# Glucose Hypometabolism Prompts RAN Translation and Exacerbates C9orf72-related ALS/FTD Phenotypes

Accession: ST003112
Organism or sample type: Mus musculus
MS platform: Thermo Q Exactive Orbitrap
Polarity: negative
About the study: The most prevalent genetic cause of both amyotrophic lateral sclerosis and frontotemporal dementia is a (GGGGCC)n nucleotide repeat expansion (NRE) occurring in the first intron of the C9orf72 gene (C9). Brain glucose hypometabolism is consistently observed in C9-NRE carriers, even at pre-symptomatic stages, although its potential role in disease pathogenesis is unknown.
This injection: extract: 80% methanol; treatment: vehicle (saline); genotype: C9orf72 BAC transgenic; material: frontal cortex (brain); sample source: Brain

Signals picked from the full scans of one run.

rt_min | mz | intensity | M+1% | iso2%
11.64 | 259.057 | 9.3e4 | - | -
11.64 | 125.900 | 8.9e4 | - | -
11.64 | 239.171 | 8.6e4 | - | -
11.64 | 396.083 | 8.3e4 | - | -
11.64 | 285.073 | 7.5e4 | - | -
11.64 | 137.986 | 4.4e4 | - | -
11.64 | 116.983 | 3.9e4 | - | -
11.64 | 163.040 | 3.7e4 | - | -
11.64 | 230.022 | 3.6e4 | - | -
11.64 | 304.016 | 3.5e4 | - | -
11.64 | 109.029 | 2.4e4 | - | -
11.64 | 362.927 | 2.1e4 | - | -
11.64 | 135.037 | 1.8e4 | - | -
11.66 | 252.004 | 2.1e5 | - | -
11.66 | 148.033 | 1.5e5 | - | -
11.66 | 170.997 | 1.5e5 | - | -
11.66 | 122.033 | 5.4e4 | - | -
11.66 | 154.014 | 5.1e4 | - | -
11.66 | 360.014 | 4.9e4 | - | -
11.66 | 415.005 | 4.8e4 | - | -
11.66 | 273.986 | 4.3e4 | - | -
11.66 | 257.176 | 3.7e4 | - | -
11.66 | 199.170 | 3.5e4 | - | -
11.66 | 308.098 | 3.2e4 | - | -
11.66 | 89.002 | 3.1e4 | - | -
11.66 | 193.014 | 2.8e4 | - | -
11.66 | 309.047 | 2.8e4 | - | -
11.68 | 239.017 | 1.1e5 | - | -
11.68 | 273.050 | 9.7e4 | - | -
11.68 | 189.053 | 7.5e4 | - | -
11.68 | 383.972 | 5.8e4 | - | -
11.68 | 254.078 | 5.7e4 | - | -
11.68 | 287.064 | 5.7e4 | - | -
11.68 | 193.024 | 5.3e4 | - | -
11.68 | 167.035 | 4.9e4 | - | -
11.68 | 112.015 | 4.0e4 | - | -
11.68 | 242.051 | 3.9e4 | - | -
11.68 | 150.002 | 3.6e4 | - | -
11.68 | 126.056 | 3.6e4 | - | -
11.68 | 201.040 | 3.5e4 | - | -
11.68 | 256.236 | 3.5e4 | - | -
11.68 | 187.072 | 3.5e4 | - | -
11.68 | 171.077 | 3.4e4 | - | -
11.68 | 158.910 | 3.3e4 | - | -
11.68 | 256.991 | 3.3e4 | - | -
11.68 | 215.056 | 2.8e4 | - | -
11.68 | 167.046 | 2.7e4 | - | -
11.68 | 414.056 | 2.5e4 | - | -
11.70 | 444.032 | 1.3e5 | - | -
11.70 | 380.083 | 1.1e5 | - | -
11.70 | 88.988 | 9.0e4 | - | -
11.70 | 159.066 | 5.2e4 | - | -
11.70 | 247.093 | 4.6e4 | - | -
11.70 | 164.035 | 4.6e4 | - | -
11.70 | 217.083 | 4.0e4 | - | -
11.70 | 173.082 | 4.0e4 | - | -
11.70 | 162.041 | 3.8e4 | - | -
11.70 | 179.035 | 3.7e4 | - | -
11.70 | 83.025 | 3.7e4 | - | -
11.70 | 103.059 | 3.3e4 | - | -
11.70 | 139.051 | 3.0e4 | - | -
11.70 | 150.020 | 2.9e4 | - | -
11.70 | 173.957 | 2.6e4 | - | -
11.70 | 436.051 | 2.6e4 | - | -
11.70 | 131.046 | 2.4e4 | - | -
11.72 | 142.016 | 2.1e5 | - | -
11.72 | 422.050 | 8.4e4 | - | -
11.72 | 340.997 | 7.8e4 | - | -
11.72 | 377.120 | 5.4e4 | - | -
11.72 | 185.082 | 5.0e4 | - | -
11.72 | 175.988 | 2.8e4 | - | -
11.72 | 212.835 | 2.5e4 | - | -
11.72 | 187.061 | 2.2e4 | - | -
11.72 | 223.082 | 2.1e4 | - | -
11.74 | 217.989 | 1.9e5 | - | -
11.74 | 141.009 | 1.1e5 | - | -
11.74 | 127.003 | 7.3e4 | - | -
11.74 | 219.978 | 6.2e4 | - | -
11.74 | 704.087 | 5.2e4 | - | -
11.74 | 72.993 | 5.1e4 | - | -
11.74 | 585.051 | 4.9e4 | - | -
11.74 | 163.025 | 4.4e4 | - | -
11.74 | 184.061 | 4.3e4 | - | -
11.74 | 278.088 | 4.0e4 | - | -
11.74 | 301.052 | 3.8e4 | - | -
11.74 | 154.051 | 3.7e4 | - | -
11.74 | 466.013 | 3.1e4 | - | -
11.74 | 103.004 | 3.1e4 | - | -
11.74 | 726.070 | 3.0e4 | - | -
11.74 | 175.061 | 2.5e4 | - | -
11.74 | 203.056 | 2.5e4 | - | -
11.74 | 119.000 | 2.3e4 | - | -
11.74 | 130.999 | 2.0e4 | - | -
11.76 | 243.062 | 1.8e5 | - | -
11.76 | 275.125 | 1.7e5 | - | -
11.76 | 337.077 | 8.4e4 | - | -
11.76 | 260.088 | 8.2e4 | - | -
11.76 | 237.988 | 7.5e4 | - | -
11.76 | 447.095 | 6.7e4 | - | -
11.76 | 188.126 | 5.5e4 | - | -
11.76 | 295.966 | 4.9e4 | - | -
11.76 | 165.067 | 4.0e4 | - | -
11.76 | 87.020 | 3.6e4 | - | -
11.76 | 119.039 | 3.3e4 | - | -
11.76 | 351.099 | 3.0e4 | - | -
11.76 | 161.036 | 2.8e4 | - | -
11.76 | 218.030 | 2.5e4 | - | -
11.76 | 88.012 | 2.0e4 | - | -
11.76 | 174.013 | 1.8e4 | - | -
11.79 | 140.007 | 1.4e5 | - | -
11.79 | 266.088 | 1.0e5 | - | -
11.79 | 99.045 | 9.5e4 | - | -
11.79 | 265.019 | 6.2e4 | - | -
11.79 | 140.019 | 6.0e4 | - | -
11.79 | 353.072 | 5.2e4 | - | -
11.79 | 390.981 | 5.1e4 | - | -
11.79 | 313.004 | 4.6e4 | - | -
11.79 | 237.124 | 4.3e4 | - | -
11.79 | 441.068 | 3.9e4 | - | -
11.79 | 558.132 | 3.6e4 | - | -
11.79 | 468.129 | 2.4e4 | - | -
11.81 | 258.038 | 2.1e5 | - | -
11.81 | 560.079 | 9.2e4 | - | -
11.81 | 232.979 | 5.9e4 | - | -
11.81 | 475.026 | 5.0e4 | - | -
11.81 | 194.906 | 4.7e4 | - | -
11.81 | 132.982 | 2.8e4 | - | -
11.81 | 155.071 | 2.6e4 | - | -
11.81 | 182.045 | 2.6e4 | - | -
11.81 | 129.031 | 2.5e4 | - | -
11.81 | 250.144 | 2.4e4 | - | -
11.83 | 370.031 | 2.4e5 | - | -
11.83 | 318.059 | 1.0e5 | - | -
11.83 | 351.069 | 9.6e4 | - | -
11.83 | 282.999 | 8.7e4 | - | -
11.83 | 405.043 | 6.8e4 | - | -
11.83 | 384.965 | 4.4e4 | - | -
11.83 | 270.968 | 4.4e4 | - | -
11.83 | 108.045 | 4.2e4 | - | -
11.83 | 205.071 | 2.6e4 | - | -
11.83 | 140.071 | 2.3e4 | - | -
11.83 | 119.069 | 2.0e4 | - | -
11.83 | 227.201 | 1.9e4 | - | -
11.85 | 361.017 | 2.7e5 | - | -
11.85 | 212.962 | 2.6e5 | - | -
11.85 | 478.090 | 2.4e5 | 14 | -
11.85 | 554.113 | 1.2e5 | - | -
11.85 | 306.989 | 1.2e5 | - | -
11.85 | 445.051 | 1.2e5 | - | -
11.85 | 344.971 | 8.6e4 | - | -
11.85 | 404.938 | 8.1e4 | - | -
11.85 | 362.049 | 6.9e4 | - | -
11.85 | 421.039 | 6.8e4 | - | -
11.85 | 230.973 | 5.2e4 | - | -
11.85 | 376.065 | 4.9e4 | - | -
11.85 | 327.960 | 4.6e4 | - | -
11.85 | 422.948 | 4.3e4 | - | -
11.85 | 536.095 | 4.2e4 | - | -
11.85 | 433.086 | 4.1e4 | - | -
11.85 | 390.080 | 4.0e4 | - | -
11.85 | 89.021 | 3.8e4 | - | -
11.85 | 115.015 | 2.9e4 | - | -
11.85 | 391.021 | 2.7e4 | - | -
11.85 | 564.026 | 2.6e4 | - | -
11.85 | 169.051 | 2.2e4 | - | -
11.85 | 140.046 | 2.2e4 | - | -
11.87 | 200.056 | 1.7e5 | - | -
11.87 | 211.001 | 1.6e5 | - | -
11.87 | 460.992 | 1.4e5 | - | -
11.87 | 379.028 | 9.1e4 | - | -
11.87 | 334.007 | 8.5e4 | - | -
11.87 | 384.977 | 7.5e4 | - | -
11.87 | 366.965 | 7.2e4 | - | -
11.87 | 311.014 | 6.6e4 | - | -
11.87 | 270.931 | 5.5e4 | - | -
11.87 | 472.062 | 4.8e4 | - | -
11.87 | 475.061 | 4.6e4 | - | -
11.87 | 386.927 | 4.2e4 | - | -
11.87 | 387.014 | 4.1e4 | - | -
11.87 | 392.013 | 4.0e4 | - | -
11.87 | 250.980 | 3.7e4 | - | -
11.87 | 371.992 | 3.4e4 | - | -
11.87 | 371.019 | 3.1e4 | - | -
11.87 | 274.980 | 2.9e4 | - | -
11.87 | 150.056 | 2.8e4 | - | -
11.87 | 128.040 | 2.6e4 | - | -
11.87 | 138.980 | 2.2e4 | - | -
11.87 | 149.944 | 2.1e4 | - | -
11.89 | 350.073 | 1.9e5 | - | -
11.89 | 253.009 | 1.7e5 | - | -
11.89 | 459.031 | 1.6e5 | - | -
11.89 | 365.001 | 6.1e4 | - | -
11.89 | 388.010 | 5.5e4 | - | -
11.89 | 268.983 | 5.2e4 | - | -
11.89 | 303.049 | 5.0e4 | - | -
11.89 | 121.039 | 4.8e4 | - | -
11.89 | 423.007 | 4.4e4 | - | -
11.89 | 506.021 | 3.8e4 | - | -
11.89 | 332.986 | 3.1e4 | - | -
11.89 | 159.103 | 2.8e4 | - | -
